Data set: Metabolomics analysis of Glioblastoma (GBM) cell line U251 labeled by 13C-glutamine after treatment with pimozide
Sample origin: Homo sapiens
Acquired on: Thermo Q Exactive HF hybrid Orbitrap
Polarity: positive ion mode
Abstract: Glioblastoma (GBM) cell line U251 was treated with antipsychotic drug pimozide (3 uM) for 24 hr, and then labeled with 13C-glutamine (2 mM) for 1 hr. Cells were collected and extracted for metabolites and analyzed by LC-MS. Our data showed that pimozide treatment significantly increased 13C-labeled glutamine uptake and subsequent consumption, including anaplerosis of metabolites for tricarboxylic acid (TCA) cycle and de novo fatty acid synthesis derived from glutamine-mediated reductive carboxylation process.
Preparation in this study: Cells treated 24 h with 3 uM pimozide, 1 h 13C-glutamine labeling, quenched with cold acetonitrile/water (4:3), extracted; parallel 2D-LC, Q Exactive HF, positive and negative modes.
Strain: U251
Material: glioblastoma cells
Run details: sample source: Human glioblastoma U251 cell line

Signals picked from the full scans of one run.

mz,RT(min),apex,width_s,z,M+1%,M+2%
83.085,1.49,1.5e5,4,-,-,-
75.044,1.51,3.4e5,6,-,-,-
124.087,1.51,9.3e5,1,1,7,-
167.092,1.51,4.1e5,1,1,7,-
94.052,1.51,3.2e5,1,-,-,-
137.094,1.51,2.1e5,1,-,-,-
108.055,1.51,1.9e5,1,-,-,-
80.037,1.52,7.3e5,1,-,-,-
126.066,1.52,4.8e5,1,1,5,-
93.044,1.52,4.2e5,1,-,-,-
135.079,1.52,3.0e5,1,-,-,-
105.044,1.52,1.4e5,1,-,-,-
68.049,1.52,8.8e5,1,1,5,-
79.029,1.52,7.8e5,1,-,-,-
179.092,1.52,4.9e5,1,-,-,-
92.037,1.52,3.3e5,1,-,-,-
124.076,1.52,2.6e5,1,-,-,-
104.522,1.53,1.2e6,2,-,-,-
108.961,1.53,1.2e6,1,-,-,-
164.979,1.53,9.8e5,1,-,-,-
251.185,1.53,1.1e6,1,-,-,-
183.969,1.53,1.1e6,2,-,-,-
135.969,1.54,1.2e6,1,-,-,-
213.067,1.54,1.1e6,1,-,-,-
170.960,1.54,1.1e6,2,-,-,-
167.998,1.54,1.1e6,2,-,-,-
167.974,1.54,1.0e6,1,-,-,-
231.975,1.54,1.0e6,1,-,-,-
190.966,1.54,9.5e5,1,-,-,-
178.990,1.54,8.8e5,2,-,-,-
108.019,1.54,1.2e6,1,-,-,-
95.011,1.54,1.2e6,1,-,-,-
89.939,1.54,1.0e6,1,-,-,-
166.823,1.54,1.0e6,1,-,-,-
191.995,1.54,1.0e6,1,-,-,-
211.940,1.54,8.6e5,2,-,-,-
324.057,1.54,8.2e5,2,-,-,-
67.812,1.54,9.3e5,1,-,-,-
228.195,1.55,8.3e5,2,-,-,-
90.091,1.55,6.1e5,1,-,-,-
234.956,1.55,5.5e5,1,-,-,-
230.977,1.55,4.6e5,2,-,-,-
90.055,1.55,4.3e5,3,-,-,-
180.527,1.55,1.2e6,1,-,-,-
128.034,1.55,1.1e6,1,-,-,-
240.990,1.55,5.0e5,1,-,-,-
74.096,1.55,4.7e5,3,-,-,-
237.006,1.56,8.0e5,1,-,-,-
160.972,1.56,4.1e5,1,-,-,-
360.047,1.56,1.0e6,1,-,-,-
146.044,1.56,7.0e5,1,-,-,-
176.952,1.56,2.9e5,1,-,-,-
109.101,1.56,9.9e5,2,-,-,-
109.521,1.56,9.9e5,1,-,-,-
117.028,1.56,8.5e5,2,-,-,-
182.056,1.56,6.9e5,1,-,-,-
368.783,1.56,2.4e5,1,-,-,-
194.117,1.57,9.7e5,2,-,-,-
86.003,1.57,8.5e5,1,-,-,-
195.993,1.57,8.4e5,2,-,-,-
111.522,1.57,7.8e5,1,-,-,-
156.990,1.57,6.5e5,2,-,-,-
350.817,1.57,3.7e5,1,-,-,-
169.086,1.57,2.7e5,1,-,-,-
168.982,1.57,2.1e5,1,-,-,-
156.138,1.57,8.1e5,2,-,-,-
419.314,1.57,5.7e5,2,-,-,-
300.906,1.57,3.0e5,1,-,-,-
382.800,1.57,2.6e5,1,-,-,-
333.175,1.57,3.4e5,1,-,-,-
133.080,1.57,2.9e5,1,-,-,-
84.044,1.57,8.5e5,3,-,-,-
191.164,1.57,5.0e5,2,-,-,-
212.139,1.57,4.5e5,1,-,-,-
130.933,1.57,2.1e5,1,-,-,-
134.117,1.58,9.2e5,1,-,-,-
102.508,1.58,3.1e5,1,-,-,-
94.065,1.58,1.4e5,1,-,-,-
194.649,1.58,1.8e5,1,-,-,-
144.047,1.58,1.7e5,1,-,-,-
182.935,1.58,1.5e5,1,-,-,-
61.040,1.58,1.5e5,1,-,-,-
164.993,1.58,1.4e5,1,-,-,-
170.117,1.58,1.2e6,1,-,-,-
181.005,1.58,1.1e6,1,-,-,-
74.060,1.58,9.1e5,2,-,-,-
171.969,1.58,7.1e5,1,-,-,-
237.956,1.58,5.3e5,1,-,-,-
69.045,1.58,4.4e5,2,-,-,-
378.904,1.58,4.0e5,1,-,-,-
402.951,1.58,4.0e5,1,-,-,-
532.186,1.58,3.9e5,1,-,-,-
388.936,1.58,3.7e5,1,-,-,-
96.044,1.58,3.1e5,1,-,-,-
106.050,1.58,1.2e6,1,-,-,-
70.065,1.58,7.3e5,3,-,-,-
135.101,1.58,7.2e5,1,-,-,-
401.919,1.58,6.5e5,1,-,-,-
114.066,1.58,6.3e5,2,-,-,-
363.185,1.58,4.7e5,1,-,-,-
387.904,1.58,4.3e5,1,-,-,-
519.425,1.58,4.2e5,0,-,-,-
140.052,1.58,4.2e5,1,-,-,-
344.053,1.58,3.0e5,1,-,-,-
278.247,1.58,3.0e5,1,-,-,-
382.925,1.58,1.8e5,1,-,-,-
377.875,1.58,1.7e5,1,-,-,-
97.064,1.58,1.6e5,1,-,-,-
125.071,1.58,1.5e5,1,-,-,-
243.157,1.59,6.5e5,1,-,-,-
156.070,1.59,5.5e5,1,-,-,-
88.039,1.59,2.4e5,1,-,-,-
361.077,1.59,6.1e5,1,-,-,-
286.977,1.59,4.8e5,1,-,-,-
239.979,1.59,4.7e5,1,-,-,-
194.048,1.59,1.2e6,1,-,-,-
445.018,1.59,7.0e5,1,-,-,-
205.082,1.59,5.7e5,1,-,-,-
349.998,1.59,5.1e5,1,-,-,-
255.097,1.60,9.0e5,1,-,-,-
459.491,1.60,8.2e5,1,-,-,-
285.155,1.60,7.9e5,1,-,-,-
231.097,1.60,7.7e5,1,-,-,-
144.102,1.60,6.6e5,1,-,-,-
331.075,1.60,5.8e5,1,-,-,-
217.118,1.60,5.8e5,1,-,-,-
233.113,1.60,5.8e5,1,-,-,-
512.564,1.60,5.4e5,1,-,-,-
481.956,1.60,5.2e5,0,-,-,-
338.101,1.60,5.1e5,1,-,-,-
139.050,1.60,1.2e6,1,-,-,-
577.975,1.60,1.2e6,1,-,-,-
134.044,1.60,1.0e6,1,-,-,-
233.058,1.60,1.0e6,1,-,-,-
304.161,1.60,9.4e5,1,-,-,-
65.846,1.60,8.8e5,1,-,-,-
73.078,1.60,4.6e5,1,-,-,-
405.197,1.60,3.5e5,1,-,-,-
115.050,1.60,3.4e5,1,-,-,-
129.065,1.60,3.0e5,1,-,-,-
271.001,1.60,2.9e5,1,-,-,-
263.087,1.60,1.2e6,1,-,-,-
551.176,1.60,1.1e6,1,-,-,-
192.159,1.60,1.1e6,1,-,-,-
813.887,1.60,1.0e6,1,-,-,-
260.160,1.60,1.0e6,1,-,-,-
251.069,1.60,8.9e5,1,-,-,-
329.145,1.60,8.0e5,1,-,-,-
61.011,1.60,4.3e5,1,-,-,-
61.926,1.60,3.8e5,1,-,-,-
85.028,1.60,3.6e5,1,-,-,-
203.484,1.60,3.4e5,1,-,-,-
484.277,1.60,3.4e5,1,-,-,-
249.982,1.60,3.4e5,1,-,-,-
61.925,1.60,3.2e5,1,-,-,-
263.998,1.60,2.7e5,1,-,-,-
542.067,1.60,9.7e5,1,-,-,-
691.071,1.60,9.4e5,1,2,100,-
148.042,1.60,9.0e5,1,-,-,-
346.045,1.60,8.6e5,1,-,-,-
233.077,1.60,8.4e5,1,-,-,-
372.543,1.60,6.9e5,2,-,-,-
93.252,1.60,5.9e5,1,-,-,-
73.584,1.60,4.1e5,1,-,-,-
163.042,1.60,3.8e5,1,-,-,-
432.725,1.60,3.7e5,1,-,-,-
97.028,1.60,3.1e5,1,-,-,-
184.060,1.60,9.3e5,1,-,-,-
63.256,1.60,7.7e5,1,-,-,-
368.147,1.60,7.2e5,1,-,-,-
118.368,1.60,7.2e5,1,-,-,-
64.687,1.60,7.0e5,1,-,-,-
306.092,1.60,6.9e5,1,-,-,-
62.033,1.60,5.7e5,1,-,-,-
126.066,1.60,3.3e5,1,-,-,-
162.022,1.60,2.7e5,1,-,-,-
258.108,1.61,8.7e5,2,-,-,-
397.985,1.61,7.8e5,2,-,-,-
237.986,1.61,6.1e5,1,-,-,-
66.451,1.61,5.8e5,1,-,-,-
336.176,1.61,5.3e5,1,-,-,-
249.495,1.61,2.3e5,1,-,-,-
147.076,1.61,1.1e6,3,-,-,-
257.053,1.61,1.1e6,1,-,-,-
362.509,1.61,4.7e5,1,-,-,-
334.464,1.61,4.5e5,0,-,-,-
80.049,1.61,5.0e5,9,-,-,-
383.991,1.61,4.7e5,1,-,-,-
521.719,1.61,4.1e5,1,-,-,-
461.934,1.61,3.8e5,1,-,-,-
251.185,1.61,3.5e5,1,-,-,-
231.665,1.61,3.5e5,1,-,-,-
101.508,1.61,3.2e5,3,-,-,-
391.283,1.61,7.0e5,317,-,-,-
554.034,1.61,5.8e5,1,-,-,-
128.950,1.61,5.0e5,4,-,-,-
232.154,1.61,4.3e5,2,-,-,-
359.945,1.61,4.3e5,2,-,-,-
278.247,1.61,4.1e5,1,-,-,-
135.101,1.61,4.0e5,1,-,-,-
